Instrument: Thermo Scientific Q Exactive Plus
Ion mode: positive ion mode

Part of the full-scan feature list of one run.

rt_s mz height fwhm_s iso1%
693 544.734 5.4e5 4 -
694 588.760 6.9e5 4 -
694 606.170 6.8e5 4 -
694 597.365 6.1e5 4 -
694 579.554 5.6e5 4 -
695 552.208 2.0e6 3 -
695 557.162 1.2e6 3 -
695 535.181 6.5e5 3 -
695 615.176 5.3e5 3 -
696 419.316 9.1e5 2 -
696 454.353 8.4e5 2 -
697 303.170 2.3e6 4 -
697 345.061 1.1e6 3 -
697 446.156 8.5e5 3 -
698 596.233 4.2e6 3 30
698 601.189 1.2e6 3 -
698 635.384 1.1e6 3 -
698 627.879 9.3e5 3 46
698 596.345 8.7e5 4 69
698 679.411 8.6e5 3 -
698 581.671 7.9e5 3 56
698 613.373 7.2e5 3 -
698 636.376 7.1e5 5 -
698 682.404 6.3e5 4 -
698 566.996 5.9e5 4 67
698 670.056 5.9e5 3 -
698 597.349 5.8e5 5 -
698 629.374 5.7e5 4 -
698 688.414 5.4e5 6 -
698 654.902 5.2e5 4 -
699 839.564 2.2e6 3 52
699 566.187 5.9e5 4 -
699 633.392 5.7e5 3 -
699 625.697 5.2e5 4 76
699 608.367 5.2e5 4 -
700 309.134 1.2e6 2 -
700 623.233 5.4e5 3 -
700 645.215 5.3e5 3 -
701 640.261 2.7e6 3 37
701 591.318 1.3e6 4 36
701 371.259 5.7e5 3 -
701 259.169 1.3e6 5 -
702 684.286 2.9e6 4 33
702 368.189 2.0e6 3 -
702 359.258 7.4e5 2 -
703 500.358 8.9e5 3 -
703 447.311 7.1e5 3 25
704 728.312 3.1e6 3 36
704 654.239 5.9e5 6 36
705 772.338 2.5e6 4 47
706 816.364 3.9e6 4 39
706 698.265 1.3e6 4 33
706 450.318 7.4e5 5 -
707 860.390 4.5e6 3 45
707 92.285 2.7e6 2 -
707 742.291 2.3e6 3 30
707 245.153 1.8e6 3 -
707 508.363 1.7e6 3 -
707 90.505 1.7e6 3 -
707 97.425 1.6e6 3 -
707 92.396 1.4e6 2 -
707 92.283 1.1e6 2 -
707 317.226 1.1e6 3 -
707 271.169 1.0e6 3 -
707 637.373 8.2e5 2 57
707 606.361 7.6e5 4 -
707 679.408 7.1e5 5 -
707 799.338 6.5e5 4 -
707 683.405 6.4e5 6 49
707 727.434 5.9e5 4 -
707 587.343 5.4e5 5 -
707 657.390 5.3e5 5 -
708 904.416 3.4e6 3 50
708 786.317 1.8e6 4 36
708 417.199 1.1e6 2 -
708 472.329 6.6e5 4 -
709 948.443 2.0e6 3 52
709 830.344 9.3e5 4 40
709 429.261 9.2e5 6 -
709 296.177 7.6e5 3 -
709 422.290 2.0e6 3 28
709 542.289 1.8e6 3 26
709 439.212 1.8e6 3 37
709 992.469 1.6e6 3 51
709 387.253 1.4e6 3 -
709 1036.496 1.3e6 3 48
709 874.370 8.9e5 4 48
709 369.242 6.6e5 2 -
709 943.525 5.4e5 3 -
710 549.278 4.2e6 5 56
710 461.226 1.8e6 3 49
710 532.251 1.1e6 5 50
710 572.358 1.1e6 3 -
710 918.396 7.4e5 4 -
710 1080.522 5.9e5 3 -
711 571.291 4.6e6 4 59
711 593.304 4.5e6 4 64
711 483.238 2.1e6 3 55
711 562.778 1.3e6 5 59
711 540.765 1.2e6 5 56
711 554.265 1.1e6 5 51
711 576.278 9.4e5 5 57
711 510.238 7.6e5 5 48
711 496.738 7.0e5 3 -
711 474.725 5.7e5 3 -
711 962.423 5.5e5 3 -
712 615.317 4.0e6 4 66
712 637.330 3.8e6 4 66
712 412.290 3.4e6 6 19
712 659.343 3.3e6 5 73
712 527.265 3.0e6 5 45
712 505.252 2.6e6 3 43
712 272.177 2.1e6 2 -
712 628.817 1.3e6 5 54
712 584.791 1.2e6 5 61
712 606.804 1.1e6 4 67
712 518.751 1.0e6 5 41
712 598.291 9.7e5 4 64
712 395.264 8.6e5 6 23
712 446.202 7.9e5 3 -
712 463.305 5.4e5 4 -
712 681.356 2.7e6 4 67
712 703.369 2.3e6 4 68
712 303.170 2.2e6 4 17
712 483.253 2.2e6 2 31
712 725.382 2.0e6 4 75
712 490.228 9.5e5 4 48
712 468.215 9.2e5 4 -
712 650.830 8.7e5 4 72
712 672.843 8.0e5 4 56
712 291.170 7.0e5 4 -
712 642.316 6.7e5 4 75
712 664.330 6.3e5 3 -
712 716.869 5.5e5 6 -
712 442.210 5.4e5 3 -
712 686.343 5.2e5 3 -
713 747.395 1.5e6 5 77
713 600.293 1.5e6 5 56
713 295.144 1.5e6 4 -
713 769.408 1.3e6 4 75
713 578.281 1.2e6 6 64
713 406.353 1.2e6 5 -
713 791.421 1.1e6 4 83
713 512.241 9.5e5 3 61
713 835.447 8.6e5 3 94
713 813.936 8.5e5 4 -
714 500.379 4.7e6 8 27
714 483.352 1.6e6 7 26
714 556.267 1.4e6 5 51
714 621.678 1.3e6 5 92
714 622.307 1.2e6 5 57
714 534.254 1.2e6 3 56
714 555.310 1.1e6 2 -
714 250.178 6.0e5 6 -
714 662.389 6.0e5 11 -
714 569.767 5.7e5 4 -
714 879.474 5.2e5 3 -
715 607.002 1.2e6 5 96
715 592.326 1.2e6 5 91
715 562.977 1.2e6 4 85
715 665.704 1.1e6 4 73
715 548.300 1.1e6 5 80
715 533.626 1.0e6 5 -
715 518.950 1.0e6 3 -
715 636.350 1.0e6 5 125
715 695.055 9.3e5 4 96
715 680.142 8.4e5 8 -
715 450.379 7.8e5 3 -
715 658.129 7.4e5 3 -
715 680.378 7.3e5 6 149
715 709.730 7.2e5 5 100
715 724.405 6.8e5 3 124
715 691.148 6.7e5 2 -
715 625.109 6.5e5 4 -
715 504.610 6.1e5 5 -
715 635.864 5.6e5 4 -
715 739.081 5.5e5 5 134
715 647.122 5.5e5 4 -
715 595.652 5.4e5 6 -
716 591.346 1.8e6 2 -
716 644.319 1.2e6 5 62
716 651.029 1.2e6 5 89
716 577.652 1.2e6 4 68
716 666.333 1.0e6 5 65
716 688.344 9.9e5 5 56
716 710.359 9.1e5 5 68
716 603.347 8.8e5 5 -
716 732.370 8.3e5 7 67
716 624.858 7.6e5 3 72
716 614.102 7.0e5 4 -
716 691.399 6.9e5 6 -
716 592.090 6.9e5 4 -
716 601.330 6.6e5 4 -
716 657.878 6.5e5 3 73
716 646.871 6.3e5 4 122
716 754.384 5.9e5 5 90
716 593.332 5.6e5 6 -
716 588.431 5.3e5 4 -
716 357.279 2.3e6 3 -
716 490.283 1.2e6 3 -
